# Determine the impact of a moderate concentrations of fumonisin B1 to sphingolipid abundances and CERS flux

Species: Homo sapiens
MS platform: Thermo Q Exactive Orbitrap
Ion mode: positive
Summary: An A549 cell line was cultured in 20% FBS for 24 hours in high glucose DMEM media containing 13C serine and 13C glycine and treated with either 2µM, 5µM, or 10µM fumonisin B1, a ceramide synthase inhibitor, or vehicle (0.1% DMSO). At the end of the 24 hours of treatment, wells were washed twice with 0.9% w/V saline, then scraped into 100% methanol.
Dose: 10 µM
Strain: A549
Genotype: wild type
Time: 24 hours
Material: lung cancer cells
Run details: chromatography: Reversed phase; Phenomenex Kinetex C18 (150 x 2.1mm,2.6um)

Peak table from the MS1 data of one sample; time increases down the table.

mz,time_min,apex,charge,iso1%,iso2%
845.624,12.54,3.2e5,-,-,-
910.632,12.54,2.5e5,-,-,-
819.572,12.54,2.2e5,-,-,-
991.284,12.55,1.7e6,2,76,-
763.661,12.55,1.0e6,1,41,-
1562.202,12.55,1.0e6,1,69,39
762.657,12.55,6.8e5,-,-,-
832.585,12.55,2.7e5,-,-,-
1651.432,12.55,2.3e5,-,-,-
639.572,12.55,2.2e5,-,-,-
819.376,12.55,2.2e5,-,-,-
687.202,12.55,2.1e5,-,-,-
391.285,12.55,1.7e5,-,-,-
766.576,12.56,1.6e6,1,57,-
506.443,12.56,3.3e5,-,-,-
703.576,12.56,3.0e5,-,-,-
1652.258,12.56,2.8e5,-,-,-
762.309,12.56,2.4e5,-,-,-
721.559,12.56,1.6e5,-,-,-
782.598,12.57,9.1e5,1,55,-
876.650,12.57,4.5e5,1,53,-
844.620,12.57,4.1e5,-,-,-
1582.176,12.57,2.2e5,1,113,-
761.654,12.58,1.4e6,-,-,-
852.590,12.58,9.0e5,-,-,-
752.641,12.58,3.1e5,-,-,-
972.737,12.58,2.3e5,-,-,-
612.183,12.58,2.0e5,-,-,-
794.569,12.59,1.7e6,1,49,-
1629.261,12.59,4.1e5,1,52,-
831.665,12.59,4.0e5,1,51,-
643.567,12.59,2.9e5,1,51,-
1624.227,12.59,2.2e5,-,-,-
338.342,12.59,2.1e5,-,-,-
868.559,12.59,1.7e5,-,-,-
589.481,12.60,6.4e5,1,38,-
641.515,12.60,2.9e5,-,-,-
780.555,12.60,2.0e5,-,-,-
1593.204,12.60,1.7e5,-,-,-
658.542,12.60,1.1e6,1,46,-
833.703,12.60,8.9e5,1,49,-
742.577,12.60,6.3e5,1,57,-
848.615,12.60,4.1e5,-,-,-
663.496,12.60,2.7e5,-,-,-
664.500,12.60,2.0e5,-,-,-
1020.348,12.61,7.5e5,1,44,-
825.648,12.61,5.5e5,1,41,58
853.593,12.61,3.9e5,-,-,-
313.274,12.61,3.6e5,-,-,-
998.248,12.61,3.4e5,-,-,-
782.285,12.61,3.1e5,-,-,-
766.539,12.61,2.4e5,-,-,-
532.467,12.61,2.4e5,-,-,-
563.577,12.61,1.5e5,-,-,-
886.631,12.62,8.0e5,1,64,-
1294.367,12.62,7.8e5,1,128,-
517.448,12.62,4.5e5,-,-,-
818.645,12.62,4.1e5,-,-,-
806.569,12.62,3.3e5,-,-,-
1936.603,12.62,2.8e5,1,71,-
748.544,12.62,1.9e5,-,-,-
1941.557,12.62,1.9e5,-,-,-
1649.432,12.62,1.7e5,-,-,-
613.557,12.63,1.0e6,-,-,-
790.679,12.63,6.6e5,1,20,-
914.666,12.63,5.9e5,-,-,-
798.542,12.63,3.7e5,-,-,-
785.627,12.63,2.8e5,-,-,-
719.544,12.63,1.7e5,-,-,-
895.578,12.63,1.5e5,-,-,-
781.585,12.64,4.9e5,-,-,-
694.708,12.64,4.7e5,1,40,-
503.432,12.64,4.0e5,-,-,-
802.564,12.64,2.7e5,-,-,-
559.495,12.64,2.0e5,-,-,-
677.682,12.64,1.9e5,-,-,-
866.607,12.64,1.6e5,-,-,-
818.569,12.65,3.7e5,1,56,70
795.636,12.66,3.2e5,-,-,-
490.420,12.66,1.5e5,-,-,-
575.505,12.66,1.2e6,-,-,-
852.649,12.66,1.2e6,1,50,22
699.665,12.66,2.0e5,-,-,-
832.242,12.66,1.7e5,-,-,-
816.554,12.66,1.7e5,-,-,-
661.617,12.66,1.7e5,-,-,-
790.561,12.66,1.6e5,-,-,-
660.491,12.66,1.6e5,-,-,-
622.606,12.67,3.7e5,1,34,-
915.669,12.67,2.9e5,1,44,-
778.657,12.67,2.4e5,-,-,-
834.638,12.67,1.4e5,-,-,-
1056.278,12.67,1.3e5,1,95,-
793.595,12.67,1.3e5,-,-,-
833.589,12.67,1.3e5,-,-,-
821.652,12.68,1.5e6,-,-,-
620.599,12.68,5.0e5,1,48,-
823.659,12.69,6.4e5,-,-,-
634.542,12.69,6.2e5,1,40,-
786.639,12.69,5.4e5,1,47,-
563.541,12.69,3.6e5,1,28,-
1174.782,12.69,1.9e5,-,-,-
809.627,12.69,1.3e5,-,-,-
751.739,12.69,1.2e5,-,-,-
804.593,12.70,1.3e6,1,59,55
1152.801,12.70,4.9e5,1,66,66
617.515,12.70,2.2e5,-,-,-
639.497,12.70,2.0e5,-,-,-
762.310,12.70,1.3e5,-,-,-
832.691,12.71,1.5e6,-,-,-
610.542,12.71,1.3e6,-,-,-
615.497,12.71,6.5e5,1,44,-
726.543,12.71,5.1e5,1,44,40
576.508,12.71,4.4e5,-,-,-
537.489,12.71,4.4e5,1,43,-
692.693,12.71,3.1e5,1,48,-
926.804,12.71,2.7e5,-,-,-
572.526,12.71,2.7e5,-,-,-
676.670,12.71,2.0e5,-,-,-
828.582,12.71,1.4e5,-,-,-
577.481,12.71,1.4e5,-,-,-
1058.277,12.71,1.3e5,-,-,-
674.654,12.71,1.3e5,-,-,-
823.606,12.72,9.5e5,-,-,-
689.513,12.72,3.0e5,-,-,-
675.667,12.72,2.8e5,-,-,-
1175.787,12.72,1.8e5,-,-,-
673.651,12.72,1.5e5,-,-,-
684.558,12.73,8.0e5,1,53,-
839.693,12.73,6.8e5,-,-,-
844.585,12.73,2.3e5,1,49,68
667.531,12.73,1.9e5,-,-,-
893.674,12.73,1.9e5,-,-,-
837.686,12.73,5.8e5,1,66,-
850.666,12.73,5.8e5,-,-,-
912.648,12.73,4.4e5,1,60,-
853.671,12.73,3.8e5,1,43,-
646.614,12.73,2.8e5,1,60,-
681.583,12.73,2.3e5,1,43,-
733.709,12.73,1.4e5,-,-,-
504.435,12.73,1.4e5,-,-,-
850.783,12.73,1.3e5,-,-,-
822.603,12.74,1.5e6,-,-,-
826.677,12.74,1.2e6,1,60,75
706.577,12.74,8.9e5,1,64,101
619.567,12.74,5.0e5,1,49,-
800.645,12.74,3.0e5,-,-,-
1650.430,12.74,1.5e5,-,-,-
824.613,12.75,1.3e6,1,50,9
849.661,12.75,5.0e5,-,-,-
778.562,12.75,2.8e5,-,-,-
799.544,12.75,1.4e5,-,-,-
808.668,12.76,9.4e5,1,53,-
810.639,12.76,3.0e5,1,45,-
822.656,12.76,2.0e5,-,-,-
603.524,12.76,1.9e5,-,-,-
874.654,12.76,1.9e5,-,-,-
648.621,12.76,1.8e5,-,-,-
511.398,12.76,1.4e5,-,-,-
1030.670,12.76,1.2e5,-,-,-
877.665,12.77,7.3e5,1,64,-
310.311,12.77,3.2e5,-,-,-
603.608,12.77,2.3e5,1,52,-
627.606,12.77,1.6e5,-,-,-
605.624,12.78,8.8e5,1,44,-
851.663,12.78,6.8e5,1,41,-
622.651,12.78,6.4e5,1,40,-
807.665,12.78,3.5e5,-,-,-
1087.158,12.78,2.5e5,1,52,-
689.646,12.78,2.2e5,-,-,-
1130.130,12.78,1.5e5,-,-,-
671.620,12.78,1.5e5,-,-,-
1651.431,12.78,1.3e5,-,-,-
1228.016,12.78,1.3e5,-,-,-
392.293,12.79,3.0e5,-,-,-
910.311,12.79,2.3e5,-,-,-
503.109,12.79,2.1e5,-,-,-
492.427,12.79,2.0e5,-,-,-
996.312,12.79,1.8e5,-,-,-
857.680,12.79,1.5e5,-,-,-
725.166,12.79,1.2e5,-,-,-
905.355,12.80,1.0e6,1,33,-
1460.146,12.80,4.4e5,1,105,71
775.606,12.80,2.2e5,-,-,-
875.658,12.80,1.6e5,-,-,-
1519.191,12.80,1.5e5,-,-,-
754.538,12.80,1.4e5,-,-,-
1185.046,12.80,1.4e5,-,-,-
429.089,12.80,1.3e5,-,-,-
888.329,12.80,1.4e6,1,36,-
810.756,12.80,1.3e6,-,-,-
862.632,12.80,1.2e6,1,55,-
660.558,12.80,1.1e6,1,42,-
775.544,12.80,3.6e5,-,-,-
643.531,12.80,3.5e5,1,47,-
768.532,12.80,2.2e5,-,-,-
812.762,12.80,2.2e5,-,-,-
848.659,12.81,9.3e5,-,-,-
639.572,12.81,4.0e5,1,44,-
665.513,12.81,4.0e5,1,42,-
1482.128,12.81,2.4e5,1,106,-
625.520,12.81,1.6e5,-,-,-
632.505,12.81,1.3e5,-,-,-
392.229,12.81,1.2e5,-,-,-
754.563,12.82,4.7e5,-,-,-
607.522,12.82,3.1e5,-,-,-
899.647,12.82,1.5e5,-,-,-
857.704,12.82,1.3e5,-,-,-
903.682,12.82,1.3e5,-,-,-
624.502,12.83,1.0e6,1,35,-
802.574,12.83,9.2e5,1,49,39
602.567,12.83,7.6e5,-,-,-
586.547,12.83,5.8e5,-,-,-
598.542,12.83,4.4e5,1,39,-
339.290,12.83,3.5e5,-,-,-
940.681,12.83,2.5e5,1,81,-
879.669,12.83,2.0e5,-,-,-
664.625,12.83,1.9e5,1,63,-
1510.160,12.83,1.8e5,1,103,-
847.667,12.83,1.6e5,-,-,-
480.515,12.84,1.1e6,1,32,-
825.686,12.84,9.2e5,-,-,-
1194.069,12.84,8.7e5,1,88,34
567.530,12.84,6.4e5,-,-,-
1136.806,12.84,4.3e5,1,77,81
1189.113,12.84,2.8e5,1,79,-
824.556,12.84,2.3e5,-,-,-
563.505,12.85,5.0e5,1,41,-
750.735,12.85,2.4e5,1,59,-
855.697,12.85,2.2e5,1,62,-
815.555,12.85,1.7e5,-,-,-
849.621,12.85,1.6e5,-,-,-
1122.776,12.85,1.5e5,-,-,-
811.760,12.86,7.3e5,-,-,-
806.650,12.86,4.8e5,1,52,42
766.657,12.86,4.4e5,1,54,96
601.521,12.86,2.9e5,-,-,-
1158.789,12.86,2.4e5,1,61,81
777.677,12.86,1.5e5,-,-,-
784.668,12.87,9.4e5,1,66,89
734.599,12.87,6.9e5,1,44,-
591.573,12.87,4.1e5,1,34,-
636.557,12.87,4.0e5,1,42,-
641.513,12.87,2.1e5,1,52,-
606.611,12.87,1.6e5,-,-,-
657.583,12.87,5.1e5,1,56,-
850.630,12.87,5.0e5,-,-,-
733.595,12.87,4.8e5,-,-,-
827.693,12.87,4.1e5,-,-,-
826.687,12.87,2.4e5,-,-,-
826.574,12.87,1.8e5,-,-,-
812.595,12.87,1.5e5,-,-,-
733.708,12.87,1.5e5,-,-,-
824.771,12.87,1.3e5,-,-,-
832.242,12.87,1.3e5,-,-,-
804.593,12.88,7.3e5,1,57,-
820.585,12.88,4.5e5,1,45,47
956.579,12.88,2.8e5,1,83,-
807.688,12.88,1.3e5,-,-,-
846.638,12.89,1.2e6,1,56,-
784.616,12.89,4.0e5,1,54,-
939.552,12.89,3.3e5,1,77,-
867.611,12.89,2.5e5,1,81,70
834.672,12.90,6.3e5,-,-,-
826.626,12.90,5.0e5,-,-,-
1012.729,12.90,4.1e5,1,55,62
902.344,12.90,1.9e5,-,-,-
656.620,12.90,1.3e5,-,-,-
803.694,12.91,1.2e6,-,-,-
757.596,12.91,8.6e5,1,76,-
794.678,12.91,7.3e5,-,-,-
832.665,12.91,5.0e5,1,66,-
792.671,12.91,4.2e5,1,70,-
748.586,12.91,3.8e5,1,54,-
632.626,12.91,3.2e5,-,-,-
839.661,12.91,2.3e5,-,-,-
823.665,12.91,1.9e5,-,-,-
810.683,12.92,1.2e6,1,50,102
916.680,12.92,8.5e5,1,62,-
768.592,12.92,6.6e5,-,-,-
600.521,12.92,3.9e5,-,-,-
972.736,12.92,2.1e5,1,68,-
631.622,12.92,1.9e5,-,-,-
990.747,12.93,8.3e5,1,68,82
888.647,12.93,8.3e5,1,55,-
762.602,12.93,7.2e5,-,-,-
827.631,12.93,5.1e5,-,-,-
750.594,12.93,4.2e5,-,-,-
378.213,12.93,3.1e5,-,-,-
630.619,12.93,2.5e5,-,-,-
828.694,12.93,2.4e5,-,-,-
826.660,12.93,2.1e5,-,-,-
896.637,12.93,1.8e5,-,-,-
393.195,12.93,1.6e5,-,-,-
669.546,12.93,1.3e5,-,-,-
1602.356,12.94,7.6e5,1,83,59
804.696,12.94,5.9e5,1,29,-
795.680,12.94,3.6e5,-,-,-
1231.510,12.94,2.5e5,-,-,-
974.742,12.94,2.4e5,-,-,-
1230.505,12.94,1.9e5,-,-,-
1545.259,12.94,1.5e5,1,122,-
698.256,12.94,9.5e5,1,58,45
1600.348,12.94,2.9e5,1,129,-
636.621,12.94,2.8e5,-,-,-
861.702,12.94,2.5e5,-,-,-
1569.262,12.94,1.7e5,-,-,-
640.319,12.94,1.6e5,-,-,-
824.163,12.94,1.5e5,-,-,-
1077.311,12.95,8.5e5,1,41,-
1060.284,12.95,6.9e5,1,35,-
840.683,12.95,3.7e5,-,-,-
776.594,12.95,2.9e5,-,-,-
690.501,12.95,2.1e5,-,-,-
845.703,12.95,1.8e5,-,-,-
646.475,12.95,1.4e5,-,-,-
1628.371,12.96,1.7e6,1,99,72
1244.014,12.96,3.8e5,2,109,-
1635.424,12.96,3.2e5,1,106,-
1232.519,12.96,2.7e5,1,95,-
321.174,12.96,2.7e5,-,-,-
1234.027,12.96,2.4e5,-,-,-
838.174,12.96,2.3e5,-,-,-
837.172,12.96,2.3e5,-,-,-
1639.862,12.96,2.2e5,-,-,-
759.601,12.96,2.0e5,-,-,-
1571.274,12.96,1.7e5,1,80,-
734.528,12.96,1.5e5,-,-,-
1219.511,12.96,1.5e5,-,-,-
851.642,12.97,1.3e6,1,59,94
823.640,12.97,8.8e5,-,-,-
506.530,12.97,7.8e5,1,41,-
821.735,12.97,7.7e5,-,-,-
1626.365,12.97,6.8e5,1,123,-
1368.386,12.97,6.0e5,1,123,-
762.637,12.97,4.5e5,1,47,-
1650.353,12.97,3.4e5,-,-,-
1653.361,12.97,2.8e5,-,-,-
1243.009,12.97,2.7e5,2,146,-
1593.269,12.97,2.3e5,1,123,-
778.600,12.97,2.0e5,-,-,-
826.178,12.97,2.0e5,-,-,-
1648.347,12.97,1.8e5,1,114,-
1248.543,12.97,1.7e5,-,-,-
550.219,12.97,1.4e5,-,-,-
796.667,12.98,9.0e5,1,71,95
634.613,12.98,3.4e5,1,48,-
1440.323,12.98,1.6e5,1,139,-
812.618,12.99,1.3e6,-,-,-
860.697,12.99,2.8e5,-,-,-
792.569,12.99,1.9e5,-,-,-
704.517,12.99,1.8e5,-,-,-
624.557,12.99,1.8e5,-,-,-
616.464,12.99,1.5e5,-,-,-
725.532,12.99,1.4e5,-,-,-
1462.303,13.00,4.5e5,1,104,-
1651.354,13.00,3.4e5,-,-,-
870.636,13.00,2.8e5,-,-,-
843.697,13.00,2.2e5,-,-,-
615.572,13.00,2.0e5,-,-,-
589.519,13.00,1.9e5,-,-,-
687.703,13.00,1.7e5,-,-,-
591.621,13.01,1.3e6,1,44,-
626.636,13.01,1.1e6,-,-,-
895.634,13.01,3.3e5,1,58,-
1404.176,13.01,1.8e5,1,99,-
745.559,13.01,1.5e5,-,-,-
1276.260,13.01,5.8e5,1,98,43
665.599,13.01,5.1e5,1,32,-
1254.278,13.01,3.6e5,1,87,-
778.554,13.01,2.1e5,-,-,-
879.669,13.01,2.0e5,-,-,-
800.655,13.02,1.6e6,-,-,-
313.274,13.02,1.5e6,1,20,-
686.573,13.02,5.1e5,1,46,-
1218.133,13.02,3.9e5,1,83,30
762.593,13.02,3.4e5,-,-,-
894.630,13.02,2.4e5,-,-,-
829.592,13.02,1.2e5,-,-,-
648.618,13.03,5.1e5,-,-,-
855.668,13.03,3.4e5,-,-,-
802.661,13.03,2.9e5,-,-,-
922.652,13.03,2.0e5,-,-,-
629.588,13.03,1.2e5,-,-,-
806.609,13.04,9.3e5,1,54,41
669.547,13.04,2.1e5,-,-,-
691.528,13.04,1.8e5,-,-,-
897.632,13.04,1.2e5,-,-,-
633.582,13.05,8.3e5,1,48,-
796.584,13.05,6.8e5,1,48,-
607.471,13.05,2.3e5,1,47,-
799.594,13.05,1.6e5,-,-,-
918.688,13.05,1.5e5,-,-,-
1589.285,13.05,1.4e5,-,-,-
559.495,13.05,1.2e5,-,-,-
801.659,13.06,8.9e5,-,-,-
893.627,13.06,3.1e5,-,-,-
920.647,13.06,1.9e5,-,-,-
552.572,13.07,1.3e5,-,-,-
854.666,13.07,6.1e5,-,-,-
